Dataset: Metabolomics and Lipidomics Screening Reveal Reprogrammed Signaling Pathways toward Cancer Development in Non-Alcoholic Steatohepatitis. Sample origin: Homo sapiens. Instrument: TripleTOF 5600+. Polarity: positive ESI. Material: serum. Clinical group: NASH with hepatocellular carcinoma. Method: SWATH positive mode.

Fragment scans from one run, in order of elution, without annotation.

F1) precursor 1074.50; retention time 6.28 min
1070.844,1000
1069.106,335
1058.863,663
1057.855,497
1056.920,501
1054.415,500
717.149,413
565.044,363
281.011,538
243.053,501

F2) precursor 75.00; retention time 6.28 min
72.079,73
70.063,60
69.043,128
61.032,146
60.054,63
59.048,1000
55.052,75
53.038,133
53.001,143
50.013,44

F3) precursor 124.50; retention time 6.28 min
121.028,396
118.087,911
118.068,752
117.058,555
91.055,643
77.039,420
73.066,499
65.039,507
59.050,1000
58.066,680

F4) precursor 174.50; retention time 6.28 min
170.059,174
147.063,165
146.060,1000
144.081,360
143.072,488
124.050,966
118.065,905
117.058,245
115.053,347
91.053,179

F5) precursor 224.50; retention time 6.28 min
189.074,228
188.070,608
159.092,233
146.059,1000
144.080,435
143.073,319
132.080,271
118.065,735
117.060,269
115.054,240

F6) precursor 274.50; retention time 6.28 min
265.032,137
261.130,528
253.127,409
240.152,99
239.147,533
207.122,198
149.022,1000
133.084,273
103.038,122
89.058,195

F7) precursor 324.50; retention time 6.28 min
321.155,547
315.150,617
305.065,900
301.142,487
281.010,458
270.091,523
265.037,1000
263.150,397
249.063,685
176.049,827

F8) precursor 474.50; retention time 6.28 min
469.178,591
467.179,816
465.193,459
453.178,653
451.203,839
445.124,928
429.090,843
341.020,953
265.037,989
249.063,1000

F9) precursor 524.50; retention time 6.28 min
513.197,200
505.303,195
503.111,233
415.046,183
283.056,201
282.055,314
281.055,1000
265.035,560
249.062,277
147.067,199

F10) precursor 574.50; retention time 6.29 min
570.219,473
569.215,545
565.039,778
559.234,884
558.264,721
557.178,521
555.187,432
553.190,574
281.013,1000
265.033,736

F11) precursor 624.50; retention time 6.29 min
613.183,289
612.178,467
611.191,664
610.180,1000
356.067,139
355.070,485
281.008,153
267.000,157
265.034,195
221.083,133

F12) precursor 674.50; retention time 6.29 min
664.259,548
659.422,448
658.429,585
491.105,657
475.138,882
429.089,584
355.065,474
341.017,492
265.037,1000
249.061,897

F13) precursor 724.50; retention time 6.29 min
718.187,588
717.183,1000
714.925,521
707.294,557
702.219,582
701.216,751
581.021,530
281.012,819
265.039,675
243.054,546

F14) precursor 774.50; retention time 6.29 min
765.304,362
761.234,615
760.227,597
759.230,932
758.213,715
755.106,519
717.180,792
281.014,1000
265.036,644
243.057,549

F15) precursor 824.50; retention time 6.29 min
813.134,640
807.076,521
801.373,404
801.205,404
701.211,756
567.033,389
549.062,625
281.008,1000
265.029,384
243.051,898

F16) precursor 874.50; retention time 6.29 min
863.267,371
860.336,423
856.862,504
837.120,470
733.148,860
717.175,513
581.009,394
281.010,1000
265.033,370
243.053,595

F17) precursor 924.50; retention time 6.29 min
921.955,487
917.292,485
911.009,640
908.377,479
908.282,684
906.266,1000
867.053,944
717.161,680
565.033,695
281.009,961

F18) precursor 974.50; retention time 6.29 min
970.901,368
967.876,898
965.141,420
954.784,395
909.032,308
717.162,683
702.176,403
581.008,349
281.009,1000
265.035,526

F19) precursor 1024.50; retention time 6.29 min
1017.034,870
1016.885,584
1008.095,577
1006.719,961
1006.643,577
1000.894,479
565.033,544
281.013,973
265.037,445
243.050,1000

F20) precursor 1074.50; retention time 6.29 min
1066.385,166
1063.988,166
1058.061,373
1050.964,289
940.974,195
701.209,405
565.052,350
281.008,1000
265.034,326
243.051,381

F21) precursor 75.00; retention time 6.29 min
72.079,102
70.062,57
69.043,122
61.035,163
60.046,156
59.049,1000
58.870,50
55.053,62
53.039,61
53.002,146

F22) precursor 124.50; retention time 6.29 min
118.085,1000
118.063,303
117.060,382
115.053,209
91.053,266
77.037,338
73.065,270
65.037,356
59.048,578
58.064,657

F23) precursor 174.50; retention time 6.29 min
146.059,869
144.080,347
143.072,489
142.064,173
124.049,935
119.067,178
118.064,1000
117.059,203
115.053,414
91.053,167

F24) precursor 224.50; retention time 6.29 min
189.073,262
188.070,621
159.091,238
146.059,1000
144.079,447
143.072,330
132.080,274
118.064,742
117.059,254
115.054,234

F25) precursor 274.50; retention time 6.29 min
265.034,242
261.130,568
253.128,476
239.148,605
235.117,163
207.123,184
150.025,126
149.022,1000
133.085,331
89.059,145

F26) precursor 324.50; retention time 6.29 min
321.142,577
315.144,436
305.063,542
301.133,412
281.007,552
265.035,1000
249.059,634
176.048,614
175.096,438
130.054,388

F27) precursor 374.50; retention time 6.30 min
371.102,530
357.068,230
356.071,331
355.070,1000
266.998,628
265.033,348
249.059,240
205.097,215
188.069,312
149.022,487

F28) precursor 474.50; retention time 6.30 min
453.174,630
451.198,497
447.122,387
446.120,368
445.121,1000
429.091,786
341.020,888
281.009,381
265.035,764
249.061,907

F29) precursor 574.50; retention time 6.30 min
572.269,455
569.292,589
561.293,746
560.269,625
559.259,963
558.267,657
557.236,463
281.006,1000
265.034,905
205.098,540

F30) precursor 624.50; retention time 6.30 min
613.187,200
612.187,486
611.183,596
610.185,1000
603.282,168
447.139,137
356.071,250
355.071,557
281.009,290
265.036,179

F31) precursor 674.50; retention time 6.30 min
659.434,530
659.251,533
658.447,493
655.374,618
491.109,753
475.134,678
429.085,648
341.021,501
281.011,1000
265.035,952

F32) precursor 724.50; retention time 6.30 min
720.338,370
719.367,308
719.175,321
717.196,1000
716.324,261
713.357,284
702.201,387
701.246,342
701.209,342
281.012,299

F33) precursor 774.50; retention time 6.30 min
761.234,444
760.224,367
758.231,550
751.420,364
750.446,350
717.170,357
701.215,500
282.015,344
281.008,938
265.034,1000

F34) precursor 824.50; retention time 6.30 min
810.444,603
807.080,751
803.875,477
733.176,527
717.181,453
658.951,453
565.059,315
281.011,1000
265.035,405
243.054,360

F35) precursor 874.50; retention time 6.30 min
864.293,318
856.819,419
854.043,418
851.040,341
701.210,547
696.932,284
565.050,341
491.115,357
281.010,1000
265.035,617

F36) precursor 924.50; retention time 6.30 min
921.999,751
921.410,497
909.245,713
908.263,521
907.258,717
867.049,429
702.251,434
283.014,401
281.007,1000
243.052,932

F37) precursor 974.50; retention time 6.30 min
970.185,919
968.987,427
968.152,427
966.949,564
961.986,563
701.203,513
565.042,434
281.005,1000
265.043,428
243.055,393

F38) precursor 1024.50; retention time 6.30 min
1015.467,467
1010.976,493
1006.872,369
1006.744,369
1000.928,552
913.966,527
797.141,414
742.885,422
717.190,365
281.007,1000

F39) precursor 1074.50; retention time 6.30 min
1070.614,313
1069.902,438
1068.053,1000
1060.141,311
1056.906,781
1053.481,281
1052.372,404
941.950,355
897.894,458
281.006,550

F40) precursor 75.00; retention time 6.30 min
72.082,78
69.044,234
61.028,110
60.047,88
59.051,1000
58.991,111
57.035,81
55.055,84
53.038,118
53.001,139

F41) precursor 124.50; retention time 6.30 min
121.030,313
118.086,1000
118.066,683
115.055,440
91.054,440
77.038,306
73.064,288
65.039,457
59.048,652
58.066,344

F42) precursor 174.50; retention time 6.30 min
170.059,190
146.060,979
144.079,380
143.073,479
124.051,1000
119.067,173
118.065,949
117.060,232
115.054,353
91.055,176

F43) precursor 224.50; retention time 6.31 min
189.073,265
188.070,598
159.091,236
147.063,506
146.059,1000
144.080,451
143.072,344
132.080,285
118.065,737
117.059,251

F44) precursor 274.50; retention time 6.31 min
261.130,348
253.127,252
239.148,396
235.113,92
207.122,128
150.026,119
149.022,1000
133.084,208
103.037,100
89.058,152

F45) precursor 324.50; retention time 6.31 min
321.141,654
319.119,365
315.146,429
305.063,1000
303.132,367
281.010,450
265.036,991
249.059,502
176.046,342
175.097,350

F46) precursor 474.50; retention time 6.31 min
467.170,763
465.194,669
453.172,524
451.205,711
446.120,354
445.119,798
429.087,729
341.018,995
265.035,842
249.061,1000

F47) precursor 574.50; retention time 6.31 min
569.289,823
563.251,598
561.267,917
559.257,1000
558.265,856
557.230,625
555.234,456
553.218,398
281.010,741
265.036,651

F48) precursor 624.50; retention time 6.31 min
614.202,159
613.189,327
612.185,518
611.190,779
610.188,1000
415.041,170
356.072,207
355.072,543
281.026,288
221.085,198

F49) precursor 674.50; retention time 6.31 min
658.423,1000
655.363,466
654.382,635
491.106,539
475.137,637
430.099,682
429.092,902
355.073,457
281.014,612
265.037,749

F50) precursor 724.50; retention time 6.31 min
720.197,457
717.191,556
703.359,580
701.271,651
701.196,680
565.064,462
475.204,424
281.010,630
266.042,342
265.036,1000

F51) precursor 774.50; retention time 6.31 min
772.869,469
760.215,517
759.223,889
758.228,1000
750.438,369
717.184,363
702.186,375
565.044,457
281.008,523
243.051,513

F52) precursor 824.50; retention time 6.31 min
808.501,276
807.116,278
718.163,390
717.186,435
565.030,387
549.085,229
283.008,355
281.015,1000
265.033,612
243.053,280

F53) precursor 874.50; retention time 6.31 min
871.386,615
859.099,769
735.157,508
717.186,561
701.215,497
565.036,1000
551.063,494
491.118,743
281.009,899
243.054,524

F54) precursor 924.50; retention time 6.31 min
922.448,486
922.013,903
919.203,706
908.271,482
907.271,510
906.253,801
701.208,703
551.060,477
281.011,1000
265.042,486

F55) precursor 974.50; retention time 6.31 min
969.904,448
967.398,677
966.373,597
965.150,301
959.227,396
953.257,346
791.111,362
701.198,340
567.061,346
281.009,1000

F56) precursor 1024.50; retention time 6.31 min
1018.773,265
1017.899,265
1012.113,500
1006.639,593
717.162,476
567.037,346
565.048,993
281.005,1000
265.037,408
243.048,571

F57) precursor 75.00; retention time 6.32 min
72.081,64
70.065,45
69.044,219
61.038,111
60.082,55
60.045,72
59.050,1000
55.054,88
53.039,55
53.003,65

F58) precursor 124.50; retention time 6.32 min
121.030,269
119.093,214
118.088,1000
118.067,385
117.060,428
103.056,206
91.055,330
73.066,254
59.050,349
58.066,599

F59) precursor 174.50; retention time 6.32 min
170.060,160
146.061,838
144.081,319
143.073,420
142.065,144
124.051,1000
118.066,938
117.059,195
115.055,383
91.054,178

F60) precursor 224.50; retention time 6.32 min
189.072,268
188.068,621
159.090,244
146.058,1000
144.078,452
143.071,402
132.079,263
118.063,960
117.057,264
115.053,281
